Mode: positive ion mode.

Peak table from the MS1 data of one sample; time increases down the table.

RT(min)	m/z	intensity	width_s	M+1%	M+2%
16.76	530.457	7.4e0	3	-	-
16.77	678.713	1.0e1	4	-	-
16.77	507.463	8.1e0	6	-	-
16.78	273.171	3.1e1	9	-	-
16.78	592.572	2.8e1	6	-	-
16.78	604.575	2.7e1	3	-	-
16.78	552.545	2.7e1	7	-	-
16.78	664.661	2.1e1	2	-	-
16.79	536.517	2.5e1	13	-	-
16.79	551.170	2.0e1	2	-	-
16.79	609.613	1.7e1	11	-	-
16.79	184.983	1.2e1	3	-	-
16.79	699.610	1.2e1	3	-	-
16.79	102.089	1.6e1	7	-	-
16.79	170.098	1.4e1	4	-	-
16.80	550.174	3.2e1	6	-	-
16.80	542.136	3.0e1	4	-	-
16.80	566.568	2.5e1	3	-	-
16.80	588.548	2.3e1	4	-	-
16.80	607.586	2.0e1	7	-	-
16.80	707.705	7.1e0	5	-	-
16.81	578.567	3.0e1	8	-	-
16.81	543.128	2.2e1	3	-	-
16.81	124.096	1.5e1	4	-	-
16.82	603.561	2.3e1	7	-	-
16.82	652.682	1.8e1	8	-	-
16.82	645.617	1.2e1	5	-	-
16.83	620.610	3.1e1	8	-	-
16.83	551.533	2.0e1	5	-	-
16.83	691.712	8.5e0	3	-	-
16.83	481.418	7.1e0	3	-	-
16.83	149.930	7.1e0	5	-	-
16.84	632.620	2.4e1	10	-	-
16.84	591.573	2.0e1	6	-	-
16.84	539.577	8.1e0	5	-	-
16.85	508.494	1.1e1	4	-	-
16.86	582.607	2.5e1	6	-	-
16.86	526.530	2.4e1	10	-	-
16.86	575.528	2.1e1	5	-	-
16.86	660.637	2.0e1	7	-	-
16.86	105.956	8.1e0	7	-	-
16.86	493.465	8.1e0	6	-	-
16.87	552.564	3.1e1	3	-	-
16.87	664.670	2.7e1	3	-	-
16.87	522.507	2.0e1	4	-	-
16.87	112.017	1.3e1	5	-	-
16.88	568.583	2.8e1	5	-	-
16.88	624.645	2.2e1	4	-	-
16.88	215.130	1.6e1	4	-	-
16.88	598.536	1.1e1	8	-	-
16.88	542.583	1.0e1	5	-	-
16.88	641.586	9.1e0	5	-	-
16.89	576.538	3.4e1	3	-	-
16.89	650.662	2.6e1	12	-	-
16.89	588.540	2.2e1	4	-	-
16.89	589.553	1.6e1	4	-	-
16.89	537.527	1.3e1	7	-	-
16.89	149.933	6.1e0	2	-	-
16.90	622.629	3.1e1	7	-	-
16.90	563.536	1.9e1	5	-	-
16.90	680.695	1.8e1	6	-	-
16.90	139.985	6.1e0	4	-	-
16.90	634.625	3.1e1	8	-	-
16.90	630.585	2.1e1	5	-	-
16.90	504.447	1.0e1	3	-	-
16.91	182.190	3.1e1	6	-	-
16.91	576.546	3.0e1	6	-	-
16.91	534.496	2.1e1	6	-	-
16.91	600.540	1.9e1	3	-	-
16.92	606.602	3.5e1	11	-	-
16.92	578.557	3.2e1	3	-	-
16.92	646.627	2.4e1	8	-	-
16.92	414.278	2.3e1	4	-	-
16.92	510.498	1.6e1	8	-	-
16.92	624.540	8.1e0	4	-	-
16.93	273.168	3.2e1	5	-	-
16.93	538.539	2.5e1	7	-	-
16.93	609.611	2.3e1	4	-	-
16.93	536.507	2.0e1	2	-	-
16.93	129.990	1.8e1	10	-	-
16.93	662.671	1.5e1	5	-	-
16.93	139.990	6.1e0	3	-	-
16.94	674.656	1.6e1	5	-	-
16.95	665.676	1.6e1	4	-	-
16.95	514.537	1.6e1	6	-	-
16.95	173.080	9.1e0	3	-	-
16.95	112.083	6.8e0	10	-	-
16.96	359.238	1.2e1	5	-	-
16.96	557.462	9.1e0	6	-	-
16.97	212.204	1.0e1	4	-	-
16.97	627.546	9.1e0	5	-	-
16.98	175.149	2.8e1	3	-	-
16.98	130.161	5.1e0	4	-	-
16.99	360.327	3.7e1	5	-	-
16.99	193.160	2.9e1	4	-	-
16.99	303.307	2.7e1	5	-	-
16.99	927.235	1.0e1	5	-	-
17.00	604.572	3.3e1	4	-	-
17.00	249.172	2.0e1	4	-	-
17.00	704.700	1.4e1	9	-	-
17.00	221.173	1.4e1	3	-	-
17.00	341.174	1.1e1	4	-	-
17.00	500.519	6.1e0	6	-	-
17.00	699.606	6.1e0	5	-	-
17.01	273.174	3.2e1	6	-	-
17.01	619.597	2.0e1	10	-	-
17.01	623.620	1.5e1	4	-	-
17.01	198.181	7.6e0	5	-	-
17.01	536.505	2.5e1	4	-	-
17.01	601.537	1.5e1	3	-	-
17.01	758.725	5.1e0	4	-	-
17.02	512.522	1.9e1	7	-	-
17.02	559.488	1.9e1	11	-	-
17.02	682.637	1.4e1	4	-	-
17.03	587.516	2.4e1	5	-	-
17.03	644.605	2.3e1	6	-	-
17.03	628.574	2.0e1	4	-	-
17.03	658.614	1.9e1	7	-	-
17.03	586.511	1.2e1	4	-	-
17.03	707.519	9.4e0	5	-	-
17.03	555.436	7.1e0	4	-	-
17.04	573.511	1.7e1	4	-	-
17.04	508.487	1.6e1	4	-	-
17.04	687.644	1.6e1	6	-	-
17.04	215.131	1.5e1	6	-	-
17.04	535.486	1.4e1	5	-	-
17.04	741.721	9.1e0	5	-	-
17.05	646.630	2.9e1	4	-	-
17.05	610.615	2.3e1	5	-	-
17.06	582.603	3.1e1	7	-	-
17.06	522.495	2.7e1	8	-	-
17.06	229.141	1.7e1	5	-	-
17.06	647.652	1.3e1	6	-	-
17.06	527.523	1.3e1	6	-	-
17.06	525.517	1.7e1	3	-	-
17.06	625.639	1.3e1	5	-	-
17.06	438.382	8.1e0	4	-	-
17.06	450.399	5.1e0	5	-	-
17.07	368.394	2.5e1	4	-	-
17.07	668.628	2.5e1	4	-	-
17.07	656.597	2.0e1	8	-	-
17.07	572.525	1.5e1	5	-	-
17.08	590.573	3.7e1	5	-	-
17.08	562.524	3.1e1	5	-	-
17.08	553.536	2.6e1	5	-	-
17.08	593.585	2.6e1	4	-	-
17.08	591.542	2.4e1	4	-	-
17.08	670.642	1.8e1	4	-	-
17.08	504.448	1.0e1	3	-	-
17.08	507.464	1.0e1	6	-	-
17.09	568.576	3.1e1	8	-	-
17.09	391.283	3.0e1	10	-	-
17.09	660.645	2.4e1	5	-	-
17.09	569.590	1.8e1	6	-	-
17.09	677.683	1.4e1	4	-	-
17.10	561.516	2.0e1	4	-	-
17.10	355.282	1.8e1	6	-	-
17.10	728.698	9.9e0	4	-	-
17.11	578.565	3.6e1	8	-	-
17.11	563.535	3.0e1	4	-	-
17.11	534.502	2.4e1	15	-	-
17.11	680.482	2.4e1	6	-	-
17.11	419.312	2.2e1	4	-	-
17.11	494.455	1.0e1	4	-	-
17.12	742.494	3.1e1	5	-	-
17.12	577.549	2.3e1	8	-	-
17.12	704.703	2.2e1	4	-	-
17.12	129.994	1.7e1	5	-	-
17.12	136.022	1.1e1	4	-	-
17.12	105.956	1.0e1	5	-	-
17.12	666.681	2.5e1	4	-	-
17.12	692.689	2.2e1	5	-	-
17.12	215.123	1.7e1	3	-	-
17.13	538.531	3.3e1	8	-	-
17.13	581.579	3.3e1	15	-	-
17.13	590.562	3.0e1	4	-	-
17.13	591.562	2.8e1	3	-	-
17.13	719.698	1.5e1	3	-	-
17.13	170.100	1.5e1	6	-	-
17.13	535.508	1.2e1	5	-	-
17.14	656.627	2.3e1	3	-	-
17.14	689.167	1.1e1	5	-	-
17.14	655.581	1.0e1	4	-	-
17.14	845.681	8.1e0	4	-	-
17.15	684.214	2.5e1	6	-	-
17.15	609.607	2.4e1	4	-	-
17.15	226.953	2.1e1	3	-	-
17.15	700.245	1.7e1	8	-	-
17.15	259.154	1.4e1	6	-	-
17.15	527.445	1.3e1	3	-	-
17.15	139.988	8.1e0	5	-	-
17.16	630.602	2.7e1	6	-	-
17.16	603.548	2.6e1	8	-	-
17.16	600.555	2.6e1	6	-	-
17.16	103.956	2.0e1	4	-	-
17.16	700.222	1.9e1	4	-	-
17.16	649.666	1.5e1	4	-	-
17.17	699.216	2.0e1	3	-	-
17.17	698.658	1.4e1	4	-	-
17.17	458.487	5.1e0	3	-	-
